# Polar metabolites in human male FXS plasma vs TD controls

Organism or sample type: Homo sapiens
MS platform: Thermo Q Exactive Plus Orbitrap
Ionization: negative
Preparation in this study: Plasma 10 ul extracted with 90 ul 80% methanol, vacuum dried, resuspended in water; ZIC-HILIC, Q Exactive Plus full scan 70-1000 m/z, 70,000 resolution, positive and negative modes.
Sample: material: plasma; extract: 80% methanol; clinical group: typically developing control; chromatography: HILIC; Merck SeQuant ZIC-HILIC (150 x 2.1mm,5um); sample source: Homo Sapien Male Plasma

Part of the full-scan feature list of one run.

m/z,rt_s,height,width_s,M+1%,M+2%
91.029,8,2.2e6,9,-,-
131.035,8,1.5e6,9,-,-
91.029,17,1.2e6,6,-,-
106.040,19,9.6e6,4,-,-
91.029,22,1.2e6,9,-,-
94.979,30,8.9e6,14,-,-
91.029,35,1.7e6,23,-,-
82.028,35,1.1e6,27,-,-
134.046,38,5.1e6,6,-,-
134.046,43,5.3e6,12,-,-
94.979,48,8.6e6,4,-,-
131.035,51,1.2e6,14,-,-
91.029,54,1.5e6,6,-,-
94.979,58,9.1e6,10,1,-
128.034,58,9.1e5,9,-,-
172.957,60,3.4e6,61,-,-
94.979,66,9.2e6,12,-,-
106.040,67,1.4e7,10,-,-
91.029,67,2.0e6,6,-,-
131.035,67,1.6e6,16,4,-
120.056,67,1.4e6,25,6,-
105.045,67,1.2e6,25,8,-
123.055,67,1.0e6,90,5,-
90.008,67,8.9e5,48,-,-
128.034,70,8.8e5,13,-,-
134.046,73,5.1e6,13,-,-
91.029,84,2.1e6,14,6,-
82.028,84,1.5e6,30,-,-
131.035,84,1.3e6,7,7,-
82.040,84,1.0e6,14,-,-
134.046,87,5.1e6,12,-,-
131.035,92,9.6e5,9,-,-
154.946,95,1.7e6,87,-,-
172.957,97,4.0e6,36,-,-
94.979,99,9.0e6,76,-,-
106.040,102,1.4e7,14,-,-
121.051,102,1.8e6,49,-,-
120.056,102,1.7e6,23,-,-
131.035,102,1.6e6,9,-,-
465.305,106,1.7e6,7,32,-
339.200,109,6.9e6,8,21,4
278.226,109,4.5e6,7,32,-
287.231,109,3.5e6,9,37,-
286.223,109,2.3e6,9,37,-
293.180,109,1.9e6,7,15,4
885.551,109,1.6e6,10,51,21
345.244,109,9.7e5,8,23,-
311.169,109,1.5e7,8,19,5
325.184,109,1.5e7,7,18,4
473.283,109,1.4e7,7,31,6
297.244,109,1.0e7,10,39,-
265.148,109,6.2e6,7,12,5
557.458,109,3.5e6,10,39,-
296.737,109,2.8e6,10,-,-
288.238,109,2.3e6,9,38,-
279.164,109,9.4e5,7,-,-
297.153,110,4.9e6,7,17,5
575.469,110,3.6e6,10,37,-
577.485,110,2.5e6,9,34,-
131.035,110,2.3e6,4,-,-
311.296,110,1.9e6,7,17,-
134.035,110,1.8e6,24,-,-
148.051,110,1.6e6,23,-,-
260.207,110,1.3e6,9,41,-
309.280,110,1.1e6,8,30,-
367.358,110,9.2e5,7,32,-
595.495,111,1.0e7,10,39,9
593.479,111,9.2e6,10,39,-
573.453,111,2.3e6,10,46,-
591.464,111,2.1e6,12,34,-
559.474,111,1.7e6,9,44,-
521.422,111,1.4e6,11,39,-
327.290,111,8.7e5,8,19,-
246.905,112,1.8e6,6,-,-
259.199,112,1.6e6,10,28,-
244.908,112,1.5e6,6,-,-
247.199,112,1.5e6,10,36,-
246.191,112,1.5e6,7,32,-
283.264,112,6.4e7,8,19,2
296.236,112,7.1e6,10,-,-
539.432,112,5.4e6,11,33,6
269.249,112,2.9e6,10,-,-
495.406,112,2.0e6,11,34,-
519.406,112,1.7e6,10,31,-
271.228,112,1.7e6,10,-,-
258.191,112,1.3e6,9,35,-
511.401,112,1.2e6,12,37,-
327.233,112,1.1e6,9,25,-
298.247,112,9.5e5,11,-,-
224.178,112,8.9e5,10,35,-
281.249,113,1.2e8,10,20,2
367.158,113,1.1e7,7,22,4
465.359,113,2.4e6,14,-,-
447.349,113,1.7e6,11,37,-
449.364,113,1.2e6,12,-,-
223.170,113,1.2e6,10,37,-
255.233,113,1.3e8,9,18,1
279.233,113,5.0e7,10,19,3
369.174,113,6.1e6,8,18,6
277.217,113,4.7e6,10,-,-
269.213,113,3.9e6,11,36,-
222.162,113,3.4e6,10,32,-
233.183,113,3.0e6,8,30,-
295.228,113,2.5e6,12,-,-
303.233,113,1.9e6,10,33,10
231.168,113,1.3e6,10,31,-
489.359,113,1.0e6,12,-,-
253.217,115,1.0e7,10,19,11
537.417,115,3.4e6,12,33,-
445.333,115,3.2e6,12,33,-
268.205,115,3.1e6,10,40,-
493.391,115,1.8e6,12,33,-
491.375,115,1.6e6,11,39,-
844.572,115,1.5e6,17,49,-
517.390,115,1.3e6,11,35,-
245.183,115,1.2e6,10,35,-
425.364,115,9.1e5,11,32,-
509.385,115,8.9e5,12,29,-
467.375,115,3.7e6,12,31,4
241.217,115,3.0e6,10,16,-
232.175,115,1.6e6,10,29,-
229.054,115,1.4e6,7,-,-
106.040,116,1.9e7,17,5,-
227.201,116,1.4e7,8,13,-
248.080,116,2.4e6,10,-,-
131.035,116,1.5e6,4,-,-
92.024,116,1.2e6,17,-,-
671.467,116,1.1e6,17,-,-
122.035,116,1.0e6,16,-,-
225.186,116,1.2e6,10,18,-
483.370,116,1.2e6,13,28,-
211.024,117,5.5e6,8,10,-
818.557,117,5.1e6,17,49,25
842.557,117,2.0e6,17,56,-
463.343,117,1.9e6,13,37,-
291.125,117,1.1e6,10,-,-
437.328,117,9.8e5,12,31,-
374.245,118,1.6e6,9,20,-
391.286,118,1.4e6,11,23,-
481.354,118,9.6e5,14,27,-
199.170,119,8.1e6,8,13,-
846.588,119,1.3e6,20,43,19
383.154,119,1.1e6,7,23,-
134.046,120,5.1e6,31,-,-
213.022,120,1.2e6,9,-,-
134.035,122,1.7e6,17,-,-
131.035,122,1.4e6,13,-,-
255.631,122,1.1e6,9,30,-
187.133,122,1.1e6,10,-,-
171.138,123,6.7e6,9,11,-
185.118,125,2.3e6,9,11,-
169.123,125,1.6e6,10,11,-
524.279,125,9.6e5,11,25,-
500.279,126,2.5e6,11,-,-
157.122,126,2.0e6,11,9,-
229.017,126,1.3e6,9,10,-
199.006,127,2.5e6,7,9,-
167.107,127,1.2e6,10,-,-
584.357,129,1.1e7,10,30,6
221.082,129,5.9e6,8,14,-
478.295,129,3.8e6,10,27,-
217.017,129,2.5e6,8,9,-
606.342,129,1.3e6,10,33,9
476.279,129,8.0e6,10,26,-
437.268,129,4.4e6,10,23,4
604.326,129,2.2e6,10,34,-
480.310,129,2.1e6,13,26,5
582.342,130,7.4e6,11,30,-
224.061,130,5.0e6,10,21,-
518.326,130,1.1e6,11,31,-
580.326,130,2.0e7,11,30,-
433.236,130,7.8e6,11,24,-
435.252,130,5.8e6,11,22,-
452.279,130,1.9e6,11,23,3
459.252,130,1.8e6,10,46,-
556.326,132,3.9e7,11,27,6
143.107,132,5.0e6,8,8,3
203.001,132,4.0e6,10,8,5
494.326,132,2.3e6,10,26,5
540.331,132,9.9e5,10,25,-
409.236,132,1.6e7,11,21,3
464.278,132,8.9e5,11,29,-
311.223,133,3.5e6,10,20,3
155.107,133,2.8e6,10,20,-
187.006,134,8.8e6,9,8,4
153.018,136,1.2e7,7,8,-
528.295,137,1.1e6,9,24,11
448.307,139,3.7e6,8,27,5
215.002,139,3.4e6,10,8,5
131.035,139,1.2e6,6,-,-
279.015,140,1.0e6,13,13,-
263.628,142,1.1e6,7,30,-
182.045,143,4.2e6,7,9,-
462.178,143,1.6e6,7,26,5
285.126,143,1.0e6,5,16,-
129.055,144,2.3e7,9,7,-
115.075,144,1.4e6,11,-,-
267.124,145,4.1e6,5,14,1
112.984,146,1.5e6,13,-,-
539.250,146,1.1e6,5,28,6
218.996,147,6.1e6,10,9,5
134.046,147,5.5e6,7,-,-
203.001,147,3.9e6,13,7,5
118.040,147,1.3e6,18,-,-
131.035,147,1.2e6,7,-,-
116.906,149,2.1e7,11,1,103
120.900,149,7.3e6,11,-,-
160.896,149,5.7e6,11,3,104
164.890,149,1.9e6,11,-,-
172.991,150,3.2e7,11,7,5
93.033,150,1.9e6,17,6,-
188.002,152,4.8e6,16,7,-
135.044,152,1.1e6,21,-,-
203.997,153,2.3e6,10,6,5
76.969,157,2.5e6,53,-,-
131.035,159,1.1e6,7,7,-
128.034,160,9.6e5,99,-,-
134.046,162,5.8e6,14,-,-
91.021,163,4.4e6,16,-,-
173.986,164,4.4e7,10,6,5
94.029,164,3.0e6,11,5,-
91.029,167,1.1e6,6,-,-
115.039,169,1.5e6,10,-,-
188.986,170,6.5e7,10,7,4
179.057,172,4.9e6,17,9,-
109.028,172,2.9e6,11,7,-
83.024,172,2.9e6,21,-,-
106.040,177,1.6e7,23,-,-
107.035,177,8.3e6,24,-,-
83.024,177,3.6e6,11,-,-
91.029,177,2.0e6,16,-,-
121.051,177,1.6e6,26,-,-
131.035,177,1.5e6,11,6,-
92.024,177,1.4e6,21,-,-
133.051,177,1.2e6,23,-,-
273.008,180,1.0e6,9,11,5
94.979,182,8.6e6,20,-,-
178.050,182,4.1e6,22,-,-
192.981,183,1.2e6,11,7,-
134.046,184,5.1e6,6,-,-
135.011,186,2.1e6,14,6,-
82.945,187,2.2e6,6,-,-
83.024,190,1.7e6,6,-,-
204.981,192,2.6e7,10,7,4
126.935,192,7.5e6,14,2,68
130.929,192,8.9e5,14,-,-
82.945,193,2.8e6,10,-,-
84.942,193,1.9e6,14,-,-
117.055,193,1.6e6,22,7,-
131.035,193,1.0e6,9,-,-
94.979,196,8.9e6,13,-,-
182.012,197,3.2e6,16,4,5
188.071,197,1.1e6,17,-,-
131.035,200,1.0e6,9,-,-
218.996,202,1.4e6,14,7,5
151.050,203,1.1e6,16,9,-
94.979,205,9.3e6,9,-,-
83.024,207,3.9e6,13,4,-
131.035,207,1.2e6,6,-,-
94.979,210,9.1e6,10,-,-
134.046,210,5.3e6,7,-,-
168.029,217,4.4e6,20,8,-
128.034,217,1.2e6,135,-,-
131.035,220,1.0e6,9,-,-
137.035,220,9.8e5,26,6,-
94.979,223,8.8e6,10,-,-
197.067,226,1.1e6,27,9,-
106.040,229,1.1e7,17,-,-
212.002,229,5.4e6,13,8,4
134.046,229,4.7e6,7,-,-
91.029,229,1.5e6,10,6,-
131.035,229,1.1e6,7,7,-
94.979,233,9.8e6,4,-,-
204.066,233,1.5e6,17,11,-
195.052,235,3.3e6,23,8,-
142.065,237,2.1e6,19,-,-
186.055,237,1.7e6,19,10,-
230.997,239,1.4e6,10,7,4
91.029,242,1.3e6,10,-,-
106.040,243,9.4e6,16,-,-
134.046,245,5.0e6,6,-,-
94.979,246,1.0e7,13,-,-
103.039,248,3.3e6,19,5,-
109.039,249,2.7e6,34,-,-
145.051,249,2.5e6,33,-,-
91.029,249,1.6e6,44,-,-
131.035,249,1.3e6,14,-,-
136.051,249,9.1e5,33,-,-
106.040,253,1.1e7,11,-,-
87.007,253,3.9e6,19,4,-
165.041,253,1.8e6,30,7,-
134.046,258,4.9e6,6,-,-
110.975,259,1.9e6,13,-,-
106.040,263,9.7e6,13,-,-
131.035,263,1.1e6,6,-,-
94.979,265,1.1e7,14,-,-
218.103,266,1.9e6,21,10,-
222.991,266,1.9e6,13,7,4
131.035,268,1.1e6,6,-,-
188.986,269,1.8e6,6,-,-
248.973,269,9.0e5,309,-,-
218.996,270,1.0e6,16,-,-
82.953,275,1.7e6,11,-,-
225.063,275,3.3e6,19,9,-
131.035,276,1.3e6,9,-,-
112.050,279,1.2e7,14,4,-
134.046,279,5.1e6,9,-,-
181.050,282,3.7e6,17,10,-
118.040,283,1.5e6,16,-,-
106.040,285,1.2e7,6,-,-
107.035,285,7.1e6,53,5,-
132.056,285,3.1e6,53,9,2
131.035,285,1.7e6,10,-,-
121.051,285,1.5e6,43,-,-
171.067,285,1.2e6,19,10,-
157.051,285,1.2e6,29,-,-
105.045,285,1.0e6,53,-,-
133.051,285,9.9e5,14,6,-
90.008,285,9.1e5,53,-,-
159.067,285,8.7e5,53,-,-
134.046,286,4.8e6,7,-,-
111.019,288,3.0e6,20,5,-
164.071,290,1.4e7,16,11,-
94.979,290,1.3e7,23,-,-
243.062,290,3.4e6,15,10,-
408.142,290,1.4e6,13,20,3
279.039,290,1.3e6,16,-,-
338.037,292,9.0e5,16,12,6
134.046,293,5.2e6,9,-,-
134.046,299,5.0e6,6,-,-
109.039,299,2.8e6,43,6,-
83.024,299,2.8e6,13,-,-
131.035,299,1.3e6,9,-,-
82.028,299,1.3e6,17,-,-
148.051,299,1.1e6,16,7,-
133.051,299,9.9e5,29,-,-
94.979,302,1.5e7,9,-,-
76.969,302,4.0e6,139,-,-
160.061,302,1.1e6,14,-,-
292.140,302,8.8e5,20,-,-
154.946,306,3.0e6,21,-,-
176.038,306,1.1e6,17,-,-
130.086,306,1.1e6,23,-,-
94.979,308,1.5e7,7,-,-
172.957,308,7.0e6,23,-,-
134.046,308,5.2e6,7,-,-
76.969,308,4.5e6,29,-,-
232.924,308,1.5e6,20,-,-
90.026,309,2.6e6,16,-,-
187.041,309,1.3e6,10,8,-
128.034,310,9.1e5,6,-,-
89.023,312,7.7e7,11,0,-
94.979,315,1.3e7,7,-,-
131.090,315,9.3e5,7,-,-
89.023,316,6.1e7,7,-,-
103.039,318,1.0e6,39,-,-
146.965,319,1.9e6,13,-,-
130.086,320,1.8e7,31,7,-
134.046,322,5.1e6,7,-,-
181.036,323,3.9e6,13,7,-
83.024,323,2.4e6,13,-,-
89.023,325,3.5e7,13,2,-
94.979,325,1.3e7,4,-,-
106.040,325,1.2e7,26,-,-
94.979,329,1.4e7,7,-,-
134.046,332,5.4e6,4,-,-
83.024,332,2.2e6,6,-,-
131.035,332,1.4e6,6,-,-
94.979,333,1.6e7,10,-,-
133.049,333,1.8e6,14,7,-
151.006,333,1.4e6,17,-,-
119.034,333,1.0e6,17,-,-
129.037,335,4.3e6,7,-,-
237.091,335,1.3e6,17,8,4
134.046,336,5.5e6,6,-,-
109.039,336,1.7e6,6,-,-
128.034,338,7.3e7,16,-,-
197.067,338,4.8e6,18,-,-
302.001,338,3.9e6,17,-,-
131.035,339,1.1e6,9,-,-
126.904,339,1.1e6,11,-,-
105.045,340,8.8e5,27,-,-
83.024,342,1.9e6,18,-,-
121.051,342,1.2e6,31,-,-
116.070,345,1.1e6,17,-,-
148.043,346,2.7e6,14,-,-
91.029,346,1.3e6,11,-,-
94.979,347,1.8e7,13,-,-
134.046,347,5.5e6,7,-,-
154.946,347,2.2e6,9,-,-
203.082,349,9.4e6,16,12,-
377.048,349,9.2e5,12,-,-
144.029,350,1.3e6,14,5,-
131.035,352,1.0e6,10,-,-
94.979,355,2.0e7,4,-,-
124.990,356,6.0e6,13,2,4
146.045,356,2.2e6,14,-,-
119.034,357,1.0e6,16,-,-
131.034,359,8.8e5,13,-,-
94.979,360,1.9e7,20,-,-
